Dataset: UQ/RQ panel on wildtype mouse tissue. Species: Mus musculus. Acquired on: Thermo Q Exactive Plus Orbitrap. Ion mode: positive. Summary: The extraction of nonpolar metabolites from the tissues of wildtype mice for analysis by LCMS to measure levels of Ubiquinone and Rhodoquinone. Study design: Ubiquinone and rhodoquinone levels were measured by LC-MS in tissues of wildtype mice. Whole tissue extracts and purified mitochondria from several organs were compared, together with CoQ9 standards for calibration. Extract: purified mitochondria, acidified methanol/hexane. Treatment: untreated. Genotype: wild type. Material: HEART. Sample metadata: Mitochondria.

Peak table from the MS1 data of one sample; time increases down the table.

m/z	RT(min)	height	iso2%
741.772	0.51	2.6e4	-
934.349	0.51	5.0e4	-
774.335	0.51	3.1e4	-
983.373	0.52	5.5e4	-
777.219	0.52	3.9e4	-
625.718	0.52	3.9e4	-
704.587	0.52	2.8e4	-
763.258	0.52	2.7e4	-
739.785	0.52	2.1e4	-
974.860	0.52	4.9e4	-
975.811	0.52	4.9e4	-
653.541	0.52	1.8e4	-
960.391	0.52	3.9e4	-
629.205	0.52	3.6e4	-
838.560	0.52	3.1e4	-
750.539	0.52	1.9e4	-
748.761	0.52	1.6e4	-
767.543	0.52	2.7e4	-
838.311	0.52	2.5e4	-
902.750	0.52	2.3e4	-
746.267	0.52	2.1e4	-
600.696	0.52	2.0e4	-
818.585	0.53	4.9e4	-
761.265	0.53	4.4e4	-
606.554	0.53	2.2e4	-
676.237	0.53	2.1e4	-
874.726	0.53	2.1e4	-
745.775	0.53	1.9e4	-
812.539	0.53	4.1e4	-
832.594	0.53	3.4e4	-
633.184	0.53	3.2e4	-
606.737	0.53	2.7e4	-
610.172	0.53	2.5e4	-
703.259	0.53	2.2e4	-
723.294	0.53	2.1e4	-
841.572	0.53	2.0e4	-
796.560	0.53	1.9e4	-
787.267	0.53	1.9e4	-
743.546	0.53	1.8e4	-
828.549	0.53	1.7e4	-
666.249	0.53	5.6e4	-
752.235	0.53	4.6e4	-
611.190	0.53	3.7e4	-
823.143	0.53	3.6e4	-
809.593	0.53	2.9e4	-
604.538	0.53	2.4e4	-
804.557	0.53	2.1e4	-
789.292	0.53	1.9e4	-
659.242	0.53	1.8e4	-
732.553	0.53	1.7e4	-
630.552	0.53	1.6e4	-
906.603	0.53	5.0e4	-
657.235	0.53	3.8e4	-
827.179	0.53	3.7e4	-
926.754	0.53	3.4e4	-
805.268	0.53	3.4e4	-
643.218	0.53	3.1e4	-
813.676	0.53	2.6e4	-
880.591	0.53	2.5e4	-
613.223	0.53	1.9e4	-
645.244	0.53	1.8e4	-
673.114	0.54	5.6e4	30
656.241	0.54	1.9e4	-
745.202	0.54	1.7e4	-
781.251	0.54	4.6e4	-
932.354	0.54	4.3e4	-
868.330	0.54	3.9e4	-
774.182	0.54	3.7e4	-
802.322	0.54	3.6e4	-
772.308	0.54	3.4e4	-
944.369	0.54	2.6e4	-
850.226	0.54	2.1e4	-
637.130	0.54	2.1e4	-
622.258	0.54	2.0e4	-
869.318	0.54	2.0e4	-
950.359	0.54	1.9e4	-
658.255	0.54	1.8e4	-
729.220	0.54	1.8e4	-
782.329	0.54	3.7e4	-
797.216	0.54	2.9e4	-
834.252	0.54	2.6e4	-
891.363	0.54	2.5e4	-
890.305	0.54	2.1e4	-
616.126	0.54	1.7e4	-
695.099	0.54	1.5e4	-
641.176	0.55	5.7e4	-
650.203	0.55	4.4e4	-
664.210	0.55	2.9e4	-
611.126	0.55	2.7e4	-
803.217	0.55	2.7e4	-
689.210	0.55	2.3e4	-
682.164	0.55	2.3e4	-
621.176	0.55	2.0e4	-
643.179	0.55	1.8e4	-
636.256	0.55	1.8e4	-
637.137	0.55	1.7e4	-
634.112	0.55	2.9e4	-
688.172	0.55	2.5e4	-
618.134	0.55	2.4e4	-
686.199	0.55	1.7e4	-
702.164	0.55	2.1e4	-
649.211	0.55	1.8e4	-
692.191	0.55	1.6e4	-
717.059	0.56	1.9e4	-
716.031	0.56	1.7e4	-
709.075	0.56	1.7e4	-
713.068	0.56	4.2e4	-
711.070	0.56	3.4e4	-
715.063	0.56	3.3e4	-
718.025	0.56	1.5e4	-
707.216	0.57	1.7e4	-
600.248	0.57	2.0e4	-
608.389	0.57	1.6e4	-
910.549	0.59	3.0e4	-
610.171	0.60	1.6e4	-
789.541	0.61	2.0e4	-
816.556	0.61	1.9e4	-
704.590	0.62	1.8e4	-
813.700	0.62	1.9e4	-
742.540	0.62	4.5e4	-
841.570	0.62	2.4e4	-
722.505	0.62	1.9e4	-
902.751	0.62	1.7e4	-
830.511	0.63	2.2e4	-
764.516	0.63	3.4e4	-
925.513	0.63	2.1e4	-
856.526	0.63	1.9e4	-
776.560	0.63	1.8e4	-
833.246	0.64	2.3e4	-
856.503	0.64	2.1e4	-
907.609	0.64	1.9e4	-
832.586	0.64	1.8e4	-
693.121	0.64	1.5e4	-
926.755	0.64	2.5e4	-
880.602	0.64	2.3e4	-
708.498	0.64	2.2e4	-
678.473	0.64	1.9e4	-
634.453	0.65	1.6e4	-
752.552	0.65	2.1e4	-
697.453	0.65	1.7e4	-
928.760	0.65	1.7e4	-
634.442	0.66	1.7e4	-
813.701	0.66	2.3e4	-
616.465	0.67	2.5e4	-
813.677	0.67	1.7e4	-
870.602	0.67	1.7e4	-
623.227	0.67	1.8e4	-
634.454	0.67	1.8e4	-
817.706	0.67	1.7e4	-
789.619	0.67	5.2e4	-
703.576	0.67	4.5e4	-
870.591	0.67	2.1e4	-
778.547	0.67	2.0e4	-
986.655	0.67	1.6e4	-
958.621	0.67	1.6e4	-
911.642	0.68	5.0e4	-
693.297	0.68	2.7e4	-
984.640	0.68	2.9e4	-
796.564	0.68	2.4e4	-
928.769	0.68	2.0e4	-
789.640	0.68	5.6e4	-
785.589	0.69	2.4e4	-
957.618	0.69	2.0e4	-
764.526	0.69	2.7e4	-
759.223	0.69	4.1e4	-
809.420	0.69	3.9e4	-
737.263	0.69	3.7e4	42
763.615	0.69	3.0e4	-
691.332	0.69	2.8e4	-
669.330	0.69	2.5e4	-
764.390	0.69	1.8e4	-
674.506	0.69	1.6e4	-
701.288	0.70	5.7e4	26
927.762	0.70	1.7e4	-
693.307	0.70	2.8e4	-
832.585	0.70	1.8e4	-
610.250	0.70	1.7e4	-
616.186	0.70	4.3e4	36
623.367	0.70	4.3e4	-
761.219	0.70	1.9e4	-
621.215	0.70	1.9e4	-
628.215	0.70	4.3e4	51
686.201	0.70	3.6e4	-
856.585	0.70	3.6e4	-
632.227	0.70	2.4e4	-
648.206	0.70	2.1e4	-
809.594	0.71	2.4e4	-
885.553	0.71	2.2e4	-
638.154	0.71	2.1e4	-
780.558	0.71	2.3e4	-
804.556	0.71	1.9e4	-
732.547	0.71	2.9e4	-
931.525	0.71	2.9e4	-
785.589	0.71	2.6e4	-
816.529	0.72	3.5e4	-
858.513	0.72	2.4e4	-
829.542	0.72	1.7e4	-
859.527	0.72	2.2e4	-
644.495	0.72	1.5e4	-
857.587	0.72	1.9e4	-
